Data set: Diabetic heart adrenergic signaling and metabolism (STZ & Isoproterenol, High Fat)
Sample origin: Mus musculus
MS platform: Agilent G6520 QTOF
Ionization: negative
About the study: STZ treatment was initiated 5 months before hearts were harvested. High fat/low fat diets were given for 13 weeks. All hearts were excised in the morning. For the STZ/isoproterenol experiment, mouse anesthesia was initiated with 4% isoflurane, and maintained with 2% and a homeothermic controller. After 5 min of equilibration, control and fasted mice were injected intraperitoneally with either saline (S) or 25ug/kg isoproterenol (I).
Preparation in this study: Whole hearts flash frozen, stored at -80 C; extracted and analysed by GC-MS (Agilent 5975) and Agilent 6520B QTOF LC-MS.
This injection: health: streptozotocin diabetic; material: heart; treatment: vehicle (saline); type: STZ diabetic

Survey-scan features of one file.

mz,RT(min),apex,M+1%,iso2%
830.462,31.72,1.6e3,-,-
769.503,31.72,1.1e3,-,-
759.529,31.72,1.0e3,-,-
732.499,31.74,9.8e2,-,-
804.444,31.79,1.1e3,-,-
878.561,31.81,1.6e3,-,-
716.484,31.81,1.0e3,33,-
309.205,31.81,9.7e2,-,-
600.210,31.82,1.4e3,60,-
406.140,31.84,2.6e3,-,-
208.060,31.84,9.6e2,-,-
227.189,31.84,9.0e2,-,-
727.520,31.84,8.1e2,-,-
603.937,31.86,1.2e3,-,-
289.045,31.87,1.0e3,-,-
784.551,31.87,9.2e2,-,-
1024.329,31.89,1.0e3,-,-
233.034,31.89,9.8e2,-,-
849.526,31.92,9.0e2,-,-
841.544,31.94,1.3e3,-,-
770.509,31.94,9.6e2,-,-
1025.325,31.96,1.1e3,62,-
701.472,31.96,8.1e2,-,-
809.550,32.00,1.6e3,-,-
741.497,32.02,3.2e3,-,-
864.542,32.02,9.8e2,-,-
275.092,32.02,8.8e2,-,-
834.496,32.04,1.1e3,-,-
257.910,32.04,8.3e2,-,-
899.534,32.05,1.7e3,62,-
872.557,32.07,3.7e3,34,-
1023.324,32.07,1.4e3,-,-
876.577,32.07,1.1e3,-,-
849.539,32.07,1.0e3,-,-
285.087,32.07,1.0e3,-,-
854.546,32.07,9.7e2,-,-
769.507,32.10,1.0e3,-,-
682.560,32.10,8.5e2,-,-
852.533,32.12,1.3e3,-,-
890.533,32.12,9.7e2,-,-
479.157,32.12,8.4e2,-,-
593.546,32.14,1.1e3,-,-
247.031,32.15,9.9e2,-,-
755.461,32.17,1.4e3,-,-
798.504,32.17,1.2e3,-,-
779.516,32.17,1.0e3,-,-
745.455,32.19,1.1e3,-,-
879.563,32.19,1.0e3,-,-
465.106,32.20,1.2e3,-,-
781.475,32.20,9.5e2,-,-
285.085,32.22,1.2e3,-,-
742.501,32.22,1.1e3,-,-
227.188,32.22,8.2e2,-,-
898.572,32.22,8.1e2,-,-
895.582,32.24,1.7e3,-,-
785.550,32.24,1.1e3,-,-
778.511,32.27,2.1e3,-,-
777.498,32.29,4.3e3,-,-
442.116,32.29,1.1e3,-,-
327.221,32.29,8.5e2,-,-
280.224,32.32,1.3e3,-,-
798.509,32.32,1.2e3,60,-
781.469,32.32,1.1e3,-,-
636.192,32.32,8.4e2,-,-
711.913,32.32,8.2e2,-,-
808.548,32.35,2.8e3,-,-
793.534,32.35,9.6e2,-,-
897.568,32.37,1.8e3,-,-
391.269,32.37,8.9e2,-,-
753.448,32.39,9.3e2,-,-
637.182,32.40,9.9e2,-,-
146.019,32.40,9.4e2,-,-
840.542,32.44,2.5e3,-,-
303.218,32.44,1.3e3,-,-
842.527,32.44,8.6e2,-,-
247.032,32.45,9.5e2,-,-
120.030,32.45,8.6e2,-,-
965.971,32.47,1.4e3,-,-
116.955,32.52,1.0e3,-,-
465.103,32.52,9.8e2,50,-
586.470,32.57,9.6e2,-,-
880.548,32.57,8.9e2,-,-
465.109,32.62,1.3e3,-,-
825.519,32.72,1.8e3,-,-
758.503,32.75,1.2e3,-,-
233.032,32.75,1.0e3,-,-
637.182,32.75,8.1e2,-,-
303.218,32.78,1.0e3,-,-
842.519,32.80,9.9e2,-,-
289.045,32.82,1.2e3,-,-
873.569,32.82,9.9e2,-,-
824.519,32.83,3.0e3,-,-
232.910,32.87,8.2e2,-,-
248.960,32.88,1.3e3,-,-
232.989,32.90,8.8e2,-,-
880.553,32.92,1.1e3,59,35
752.505,32.92,9.9e2,-,-
198.944,32.95,9.3e2,-,-
849.549,32.98,1.5e3,-,-
1112.948,33.00,1.3e3,-,-
878.553,33.00,1.2e3,-,-
275.092,33.00,8.9e2,-,-
914.552,33.02,1.1e3,-,-
177.032,33.02,8.7e2,-,-
329.235,33.03,1.6e3,-,-
247.033,33.03,1.2e3,-,-
816.545,33.05,3.4e3,-,-
654.535,33.07,1.1e3,62,-
778.522,33.08,1.2e3,55,-
636.187,33.08,9.2e2,-,-
593.548,33.10,1.3e3,-,-
810.498,33.12,1.3e3,-,-
282.239,33.12,9.5e2,-,-
592.845,33.12,9.5e2,-,-
781.475,33.12,8.9e2,-,-
913.550,33.13,1.8e3,-,-
755.494,33.13,1.1e3,-,-
275.095,33.13,8.2e2,-,-
808.537,33.15,1.3e3,-,-
465.109,33.15,1.1e3,-,-
817.549,33.17,2.1e3,-,-
289.049,33.17,9.0e2,-,-
675.485,33.18,9.3e2,-,-
991.918,33.20,8.7e2,-,-
785.556,33.22,2.5e3,-,-
698.486,33.22,1.5e3,-,-
771.540,33.22,1.2e3,-,-
758.484,33.23,1.7e3,-,-
823.536,33.25,3.3e3,-,-
721.452,33.25,2.2e3,-,-
289.043,33.25,1.1e3,-,-
699.469,33.26,3.7e3,47,-
711.912,33.28,8.7e2,-,-
842.516,33.30,1.2e3,-,-
752.501,33.31,1.3e3,-,-
759.483,33.31,1.0e3,-,-
850.544,33.31,8.1e2,-,-
880.545,33.35,1.0e3,-,-
465.113,33.35,1.0e3,-,-
146.019,33.35,8.5e2,-,-
679.472,33.36,8.8e2,-,-
754.510,33.38,1.7e3,-,-
593.546,33.38,1.3e3,-,-
755.505,33.38,8.5e2,54,-
778.531,33.40,1.4e3,-,-
676.495,33.41,8.2e2,-,-
840.511,33.45,1.2e3,-,-
208.060,33.46,9.9e2,-,-
746.489,33.46,9.0e2,-,-
232.987,33.48,8.2e2,-,-
656.545,33.50,1.4e3,-,-
766.507,33.50,8.2e2,-,-
880.551,33.51,1.0e3,-,-
680.547,33.53,1.3e3,-,-
770.540,33.55,2.4e3,-,-
825.527,33.55,9.7e2,-,-
780.529,33.55,8.9e2,-,-
746.479,33.55,8.8e2,-,-
198.945,33.55,8.4e2,-,-
804.546,33.56,1.3e3,68,-
882.547,33.56,8.8e2,-,-
325.017,33.58,9.0e2,-,-
867.533,33.60,9.8e2,-,-
864.541,33.61,1.4e3,-,-
232.991,33.63,9.6e2,-,-
802.556,33.63,8.1e2,-,-
700.492,33.65,1.4e3,-,-
825.523,33.66,1.1e3,35,-
656.546,33.70,1.6e3,-,-
866.532,33.71,1.7e3,-,-
703.467,33.71,1.2e3,-,-
701.470,33.73,2.3e3,-,-
908.571,33.76,8.7e2,-,-
808.538,33.83,8.2e2,-,-
700.501,33.85,1.2e3,-,-
806.554,33.85,1.1e3,-,-
702.472,33.86,1.3e3,-,-
247.032,33.86,1.2e3,-,-
654.515,33.88,2.1e3,-,-
233.031,33.88,9.2e2,-,-
848.538,33.90,2.5e3,-,-
762.496,33.91,1.1e3,-,-
863.535,33.91,1.1e3,-,-
198.942,33.91,9.0e2,-,-
885.518,33.93,2.7e3,-,-
637.182,33.93,9.7e2,-,-
849.523,33.94,1.1e3,-,-
886.521,33.98,1.7e3,-,-
327.215,33.98,1.0e3,-,-
275.092,33.99,8.2e2,-,-
592.847,34.01,9.4e2,-,-
465.107,34.03,1.0e3,-,-
232.989,34.04,1.0e3,-,-
289.046,34.04,9.5e2,-,-
814.516,34.04,8.8e2,-,-
519.089,34.06,1.1e3,-,-
842.529,34.06,1.1e3,-,-
683.562,34.06,9.1e2,-,-
233.033,34.08,8.4e2,-,-
677.504,34.08,8.4e2,-,-
849.507,34.09,1.1e3,-,-
806.541,34.09,1.0e3,-,-
671.562,34.11,9.8e2,-,-
652.553,34.14,1.0e3,-,-
391.268,34.21,8.9e2,-,-
683.554,34.23,9.4e2,-,-
834.538,34.23,8.7e2,-,-
654.507,34.24,2.6e3,-,-
795.543,34.24,9.4e2,-,-
422.211,34.26,9.5e2,-,-
850.491,34.31,1.1e3,-,-
700.517,34.31,9.2e2,-,-
247.033,34.34,1.3e3,-,-
864.528,34.34,9.0e2,48,-
834.541,34.36,9.2e2,49,-
602.483,34.36,9.1e2,-,-
672.515,34.36,8.6e2,-,-
848.501,34.39,2.3e3,-,-
849.488,34.46,1.3e3,-,-
637.177,34.46,8.6e2,-,-
762.494,34.48,1.1e3,-,-
684.568,34.51,1.4e3,-,-
146.019,34.51,9.1e2,-,-
422.209,34.53,9.4e2,-,-
136.927,34.57,8.2e2,-,-
652.555,34.61,1.3e3,-,-
806.544,34.61,1.1e3,-,-
819.569,34.66,8.1e2,-,-
289.044,34.69,1.0e3,-,-
677.503,34.69,9.6e2,-,-
958.205,34.71,8.3e2,-,-
331.248,34.74,1.3e3,-,-
198.943,34.81,9.0e2,-,-
677.485,34.89,9.5e2,-,-
850.467,34.94,1.7e3,-,-
